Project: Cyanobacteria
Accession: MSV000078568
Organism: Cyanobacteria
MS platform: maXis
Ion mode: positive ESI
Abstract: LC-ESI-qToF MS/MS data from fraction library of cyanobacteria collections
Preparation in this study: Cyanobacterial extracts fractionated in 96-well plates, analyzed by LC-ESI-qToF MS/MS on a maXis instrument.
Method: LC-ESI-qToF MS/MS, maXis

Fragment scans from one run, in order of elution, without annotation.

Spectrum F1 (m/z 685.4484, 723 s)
[683.4346; 100 | 430.9172; 11 | 362.9314; 11 | 665.4692; 11 | 664.4680; 10 | 566.9033; 10 | 681.7416; 10 | 528.7583; 9 | 159.1197; 9 | 599.9396; 9 | 303.1270; 9 | 639.5007; 9 | 565.2507; 8 | 682.4534; 8 | 305.1748; 8 | 597.6652; 8 | 158.9615; 8 | 485.8733; 8 | 681.5834; 8 | 682.0961; 8 | 368.1714; 8 | 614.3463; 8]

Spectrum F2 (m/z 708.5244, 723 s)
[495.2661; 100 | 663.4547; 84 | 551.3294; 66 | 496.2716; 53 | 664.4565; 32 | 439.2031; 31 | 552.3270; 24 | 607.3915; 18 | 440.2037; 13 | 665.4575; 9 | 608.3969; 8 | 383.1449; 7 | 497.2753; 5 | 706.4954; 5 | 226.9586; 5 | 609.3882; 4 | 363.1718; 4 | 705.4865; 4]

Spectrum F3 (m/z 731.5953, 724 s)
[687.4438; 100 | 686.4385; 88 | 728.0050; 41 | 688.4442; 39 | 728.5057; 18 | 685.4311; 14 | 226.9520; 13 | 362.9401; 13 | 158.9633; 12 | 430.9113; 7 | 495.2602; 7 | 687.5281; 7 | 498.9320; 7 | 727.4856; 7 | 165.0919; 6 | 327.1652; 6 | 729.4545; 6 | 702.8610; 6 | 689.4471; 6 | 595.9004; 6 | 729.0360; 6 | 660.3633; 6]

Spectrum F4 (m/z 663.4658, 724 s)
[495.3893; 100 | 496.3879; 68 | 227.0093; 51 | 431.0218; 43 | 607.5416; 43 | 440.3118; 40 | 363.0176; 30 | 661.6576; 30 | 439.3070; 25 | 608.5544; 24 | 295.0118; 23 | 551.4579; 20 | 383.2317; 20 | 456.9662; 18 | 185.0358; 16 | 307.1821; 16 | 235.1909; 16 | 235.1582; 15 | 205.1605; 15 | 364.2816; 15 | 497.4051; 15 | 525.4250; 15]

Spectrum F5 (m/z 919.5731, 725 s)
[257.1620; 100 | 227.0054; 24 | 261.1931; 23 | 266.0450; 19 | 256.1777; 18 | 917.9127; 16 | 258.1696; 14 | 431.0278; 14 | 259.1738; 14 | 917.8304; 14 | 685.6013; 13 | 553.0350; 12 | 256.0120; 12 | 917.7805; 12 | 259.1234; 12 | 564.4218; 11 | 529.4340; 11 | 607.0023; 11 | 259.1457; 11 | 917.7479; 11 | 449.0442; 11 | 295.0114; 10]

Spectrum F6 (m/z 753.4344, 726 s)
[685.6019; 100 | 686.6107; 31 | 687.6172; 18 | 709.5629; 11 | 227.0053; 10 | 711.5536; 9 | 402.0400; 7 | 710.5558; 7 | 688.6227; 6 | 419.3519; 6 | 712.5504; 5 | 419.8534; 5 | 710.4059; 5 | 203.0931; 5 | 398.3766; 5 | 425.3692; 5 | 732.6902; 5 | 683.6108; 4 | 296.2105; 4 | 359.0164; 4 | 489.4310; 4 | 571.2794; 4]

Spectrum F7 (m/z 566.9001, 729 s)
[227.0091; 100 | 363.0181; 63 | 159.0041; 38 | 431.0235; 20 | 295.0094; 20 | 228.2900; 10 | 420.9889; 9 | 429.0481; 9 | 440.2605; 8 | 155.9614; 8 | 369.2608; 8 | 532.9976; 8 | 564.7187; 8 | 189.1472; 8 | 130.0253; 8 | 202.0878; 8 | 437.4542; 8 | 562.5651; 8 | 563.5111; 8 | 140.1753; 7 | 266.0261; 7 | 299.1611; 7]

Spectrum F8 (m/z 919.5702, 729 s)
[257.1623; 100 | 261.1949; 31 | 258.1651; 27 | 227.0079; 19 | 363.0156; 19 | 242.9911; 12 | 431.0183; 12 | 635.0357; 11 | 255.1861; 10 | 731.6737; 10 | 254.3084; 9 | 624.4104; 9 | 887.3441; 9 | 818.7928; 9 | 494.6906; 9 | 511.3460; 9 | 257.2463; 9 | 262.1510; 9 | 255.2265; 8 | 295.0202; 8 | 510.3575; 8 | 313.2561; 8]

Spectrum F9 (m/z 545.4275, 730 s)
[191.1995; 100 | 481.5052; 18 | 543.7086; 18 | 502.7503; 17 | 192.1991; 13 | 503.7299; 13 | 513.0480; 13 | 502.6850; 12 | 50.9448; 10 | 227.0652; 10 | 511.5678; 10 | 269.1711; 9 | 542.6846; 9 | 529.6884; 9 | 480.3981; 8 | 253.0221; 8 | 268.2541; 8 | 280.2268; 8 | 223.2507; 8 | 232.2449; 8 | 426.4023; 8 | 163.0328; 7]

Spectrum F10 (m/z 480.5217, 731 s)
[441.5254; 100 | 449.4815; 70 | 173.2230; 67 | 244.0665; 66 | 441.3561; 64 | 274.2616; 63 | 478.6501; 63 | 121.0530; 58 | 339.7426; 55 | 379.4244; 55 | 382.0541; 54 | 323.2846; 53 | 478.5237; 53 | 130.0519; 51 | 478.3950; 50 | 299.3277; 47 | 423.4167; 47 | 397.3467; 43]

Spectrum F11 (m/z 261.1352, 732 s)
[259.2503; 100 | 172.2210; 91 | 199.9298; 68 | 50.9635; 65 | 213.9979; 65 | 259.2804; 57]

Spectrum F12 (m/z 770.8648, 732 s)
[227.0657; 100 | 108.1353; 77 | 431.1293; 54 | 499.1548; 34 | 363.1107; 28 | 159.0438; 28 | 635.1969; 22 | 567.1793; 21 | 441.4880; 17 | 767.9543; 13 | 376.6956; 11 | 559.4846; 10 | 295.0893; 10 | 155.1871; 10 | 749.5729; 10 | 767.0159; 10 | 364.1086; 9 | 611.8387; 9 | 255.2000; 9 | 219.0332; 9 | 739.3508; 9 | 255.2509; 8]

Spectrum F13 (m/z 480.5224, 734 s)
[477.7492; 100 | 441.5178; 95 | 435.4028; 94 | 442.5245; 91 | 109.0584; 83 | 446.5052; 64 | 225.1347; 59 | 397.1922; 56 | 359.3235; 55 | 418.4651; 55 | 363.1107; 53 | 438.4362; 53 | 354.1986; 50 | 387.4649; 50 | 477.4708; 50 | 199.1811; 49 | 254.0461; 47 | 343.3247; 46]

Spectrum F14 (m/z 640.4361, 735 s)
[507.3902; 100 | 597.8105; 100 | 637.6863; 94 | 570.5942; 91 | 131.0637; 81 | 310.1477; 68 | 183.2300; 67 | 637.7348; 65 | 130.0470; 64 | 163.1957; 64 | 569.5962; 64 | 500.1667; 62 | 506.4325; 62 | 201.0538; 61 | 227.0658; 61 | 347.3533; 59 | 507.6877; 59 | 588.7385; 59 | 471.4479; 58 | 508.5582; 58 | 593.3458; 58 | 266.0905; 57]

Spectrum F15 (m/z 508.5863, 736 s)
[437.3391; 100 | 227.0097; 97 | 506.5399; 66 | 441.4016; 59 | 228.1577; 45 | 381.2753; 45 | 505.5562; 43 | 229.1617; 42 | 505.6143; 41 | 440.3691; 40 | 332.8626; 39 | 355.3344; 37 | 465.5640; 37 | 187.1160; 36 | 443.6918; 36 | 444.6567; 36 | 506.6764; 36 | 155.1427; 35 | 307.2644; 35 | 505.4661; 35 | 227.1504; 34 | 404.8674; 34]

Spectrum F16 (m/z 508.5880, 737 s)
[508.5809; 100 | 437.2328; 11 | 506.5563; 10 | 439.1450; 10 | 226.9497; 8 | 422.8010; 8 | 474.4217; 8 | 387.4187; 7 | 256.2577; 7 | 505.3004; 7 | 256.3037; 7 | 216.9302; 7 | 478.7969; 7 | 146.1115; 7 | 186.0934; 6 | 374.8922; 6 | 469.7343; 6 | 228.1011; 6 | 467.5158; 6 | 469.3547; 6 | 123.1134; 6 | 459.2157; 6]

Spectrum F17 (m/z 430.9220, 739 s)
[226.9507; 100 | 158.9644; 25 | 227.9575; 10 | 429.3198; 9 | 294.9352; 8 | 207.9094; 8 | 362.9242; 7 | 429.2904; 6 | 391.2784; 6 | 399.3506; 6 | 159.9767; 6 | 228.9579; 6 | 419.1982; 6 | 151.0356; 5 | 293.1408; 5 | 317.0712; 5 | 365.1335; 5 | 195.0629; 5 | 258.1180; 5 | 252.8787; 5 | 295.1239; 5 | 429.1656; 5]

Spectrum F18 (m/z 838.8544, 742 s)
[227.0083; 100 | 567.0313; 36 | 431.0226; 23 | 499.0266; 19 | 363.0162; 17 | 703.0399; 16 | 228.0095; 16 | 159.0057; 13 | 635.0364; 13 | 771.0587; 11 | 568.0248; 11 | 835.7803; 9 | 492.4743; 9 | 522.7186; 9 | 180.9995; 8 | 513.5123; 8 | 305.2852; 8 | 511.4739; 8 | 242.9876; 7 | 773.0526; 7 | 173.1493; 7 | 432.0157; 7]

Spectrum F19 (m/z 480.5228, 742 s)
[256.3228; 100 | 441.4016; 73 | 227.0093; 68 | 209.0880; 65 | 384.1406; 45 | 293.2445; 42 | 411.2678; 41 | 345.3162; 41 | 443.3473; 41 | 313.1815; 40 | 477.1704; 40 | 477.5053; 40 | 478.5148; 40 | 350.9276; 34 | 444.3999; 33 | 343.2369; 32 | 159.0034; 32 | 163.1717; 32 | 228.2871; 32 | 478.6623; 26]

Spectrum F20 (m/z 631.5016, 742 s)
[227.0058; 100 | 363.0175; 69 | 431.0205; 67 | 159.0040; 27 | 629.6346; 23 | 350.2903; 22 | 499.0251; 18 | 629.5158; 13 | 568.0396; 13 | 295.0239; 11 | 431.0658; 11 | 586.6145; 11 | 376.3508; 11 | 628.6613; 11 | 333.1890; 11 | 616.6573; 11 | 207.1461; 11 | 309.2173; 11 | 629.6999; 11 | 122.1313; 10 | 432.0209; 10 | 183.7817; 10]

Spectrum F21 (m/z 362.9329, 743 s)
[227.0670; 100 | 159.0431; 74 | 361.3748; 16 | 361.3276; 12 | 161.0493; 10 | 160.0555; 10 | 266.7574; 9 | 360.4219; 9 | 340.1132; 8 | 293.3580; 7 | 237.1957; 7 | 263.2898; 7 | 228.0727; 6 | 305.3231; 6]

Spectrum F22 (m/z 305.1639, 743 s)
[303.2552; 100 | 303.2922; 71 | 152.1665; 37 | 172.1713; 34 | 244.8196; 34 | 53.0044; 31 | 247.2552; 29 | 303.3499; 28]

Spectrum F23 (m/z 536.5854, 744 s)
[227.0734; 100 | 456.0384; 83 | 403.1389; 78 | 201.0685; 75 | 534.8508; 73 | 100.1233; 69 | 266.0916; 69 | 534.1025; 69 | 492.7957; 66 | 534.5780; 66 | 534.7606; 66 | 318.9397; 65 | 337.8262; 64 | 431.1402; 62 | 473.0414; 62 | 533.5474; 62 | 260.0631; 58 | 274.9510; 58 | 223.2516; 57 | 516.8129; 57 | 534.6301; 57 | 473.1107; 55]

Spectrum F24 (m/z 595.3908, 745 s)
[525.5638; 100 | 363.1093; 98 | 592.6937; 53 | 313.3315; 51 | 579.7115; 50 | 508.2621; 48 | 243.2550; 45 | 248.2186; 44 | 339.3887; 43 | 459.1626; 42 | 492.7329; 40 | 295.0914; 39 | 299.3156; 39 | 530.5782; 39 | 184.2328; 38 | 278.3499; 38 | 441.5427; 38 | 593.6843; 38 | 592.8228; 37 | 431.1397; 37 | 558.8652; 37 | 321.3245; 36]

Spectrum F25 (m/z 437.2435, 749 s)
[371.3529; 100 | 184.9848; 72 | 159.0371; 65 | 185.9744; 61 | 79.9113; 59 | 435.4292; 58 | 369.9500; 56 | 227.0643; 54 | 304.3365; 54 | 372.3563; 54 | 406.4118; 54 | 149.0918; 49 | 433.9853; 49 | 435.5086; 49 | 321.0221; 45 | 434.4214; 44]
